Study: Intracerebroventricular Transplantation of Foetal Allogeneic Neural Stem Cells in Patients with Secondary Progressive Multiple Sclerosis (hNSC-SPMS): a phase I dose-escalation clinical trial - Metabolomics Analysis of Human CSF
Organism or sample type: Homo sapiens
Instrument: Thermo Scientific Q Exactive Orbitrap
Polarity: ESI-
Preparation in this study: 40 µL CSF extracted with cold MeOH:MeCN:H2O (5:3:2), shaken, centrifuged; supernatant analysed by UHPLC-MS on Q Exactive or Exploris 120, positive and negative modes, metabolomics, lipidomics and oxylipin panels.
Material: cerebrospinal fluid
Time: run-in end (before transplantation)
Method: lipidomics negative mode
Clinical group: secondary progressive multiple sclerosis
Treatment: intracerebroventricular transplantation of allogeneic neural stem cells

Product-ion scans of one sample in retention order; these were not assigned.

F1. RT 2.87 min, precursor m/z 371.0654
{"peaks": [[89.0414, 100], [149.0090, 4], [223.0274, 13], [264.9850, 3], [281.0158, 25], [282.9948, 4], [339.0035, 14], [371.0665, 16]]}

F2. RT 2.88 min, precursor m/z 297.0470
{"peaks": [[61.9642, 2], [69.9977, 2], [74.9895, 4], [92.9997, 3], [102.0975, 2], [149.0085, 65], [223.0265, 2], [264.9845, 39], [281.0156, 22], [282.9952, 7], [297.0473, 100]]}

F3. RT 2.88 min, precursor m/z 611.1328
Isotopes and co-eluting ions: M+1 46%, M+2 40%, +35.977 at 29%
{"peaks": [[85.0587, 9], [89.0412, 24], [94.8918, 8], [220.1530, 9], [340.9814, 68], [415.0034, 26], [431.0327, 30], [521.0830, 100], [608.7352, 11]]}

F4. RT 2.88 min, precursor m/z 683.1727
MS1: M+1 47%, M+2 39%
{"peaks": [[56.0096, 12], [89.0413, 100], [112.9987, 14], [120.0494, 15], [203.9028, 15], [340.9838, 23], [452.9291, 20], [490.3047, 17], [593.1220, 73], [609.7693, 23]]}

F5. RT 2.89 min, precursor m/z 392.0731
{"peaks": [[153.0530, 14], [160.1012, 14], [179.0513, 12], [199.9910, 12], [205.1260, 12], [210.9734, 24], [268.9617, 14], [283.9959, 19], [284.9938, 32], [285.9924, 52], [300.0269, 38], [301.0249, 51], [302.0256, 100]]}

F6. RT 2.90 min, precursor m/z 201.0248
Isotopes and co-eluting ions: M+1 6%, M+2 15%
{"peaks": [[59.0124, 100], [157.0342, 5], [159.0139, 5], [201.0252, 14]]}

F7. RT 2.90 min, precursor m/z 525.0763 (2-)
{"peaks": [[54.5638, 18], [59.0124, 60], [59.2973, 16], [61.9868, 76], [62.2030, 18], [72.7712, 19], [81.2916, 18], [88.2213, 19], [89.0412, 100], [91.0381, 35], [169.3856, 22], [171.0911, 22], [238.3712, 19], [259.9258, 20], [301.8804, 19], [342.9812, 32], [344.9799, 38], [351.2893, 21], [373.0646, 48], [375.0619, 67], [381.5573, 22], [435.0238, 41], [525.0793, 57]]}

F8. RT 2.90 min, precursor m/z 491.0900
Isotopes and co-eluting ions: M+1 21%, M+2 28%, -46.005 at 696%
{"peaks": [[342.9631, 81], [351.8890, 41], [358.9907, 46], [449.0417, 88], [491.0905, 100]]}

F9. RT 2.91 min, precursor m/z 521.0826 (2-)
{"peaks": [[59.0124, 43], [89.0414, 82], [97.0560, 3], [126.8885, 2], [140.6614, 2], [149.0087, 4], [203.8006, 2], [208.9760, 3], [268.9431, 4], [281.0170, 21], [282.9952, 27], [299.0275, 18], [339.0044, 10], [340.9824, 74], [342.9621, 8], [355.0345, 4], [357.0143, 5], [371.0659, 100], [389.0786, 3], [393.7018, 3], [398.9701, 13], [415.0009, 21], [431.0335, 33], [445.0860, 9], [449.0408, 6], [461.1162, 11], [505.0510, 7], [521.0824, 58]]}

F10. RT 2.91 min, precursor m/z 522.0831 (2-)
{"peaks": [[59.0124, 59], [89.0414, 100], [90.0409, 10], [281.0158, 12], [282.0164, 11], [282.9949, 15], [283.9948, 16], [299.0276, 15], [300.0272, 14], [340.0039, 9], [340.9824, 35], [341.9833, 71], [343.9627, 9], [356.0340, 4], [371.0662, 26], [372.0666, 95], [389.8650, 4], [399.9711, 14], [415.0021, 4], [416.0028, 23], [431.0331, 12], [432.0341, 38], [434.0156, 5], [446.0869, 12], [457.3217, 4], [462.1158, 12], [506.0519, 9], [522.0842, 69]]}

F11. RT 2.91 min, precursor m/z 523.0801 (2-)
{"peaks": [[59.0124, 64], [73.0102, 6], [89.0414, 98], [90.0405, 6], [91.0382, 16], [281.0154, 8], [282.9900, 7], [283.0159, 11], [283.9963, 7], [284.9936, 17], [299.0257, 7], [300.0295, 7], [301.0241, 14], [340.9800, 29], [341.9832, 16], [342.9809, 82], [344.9614, 6], [371.0645, 20], [372.0675, 15], [373.0641, 100], [400.9693, 11], [417.0005, 16], [431.0353, 6], [433.0307, 47], [447.0855, 9], [463.1138, 14], [507.0517, 12], [523.0816, 85]]}

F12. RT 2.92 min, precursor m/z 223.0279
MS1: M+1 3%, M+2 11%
{"peaks": [[74.9893, 6], [93.0000, 3], [149.0083, 3], [206.9971, 2], [223.0280, 100]]}
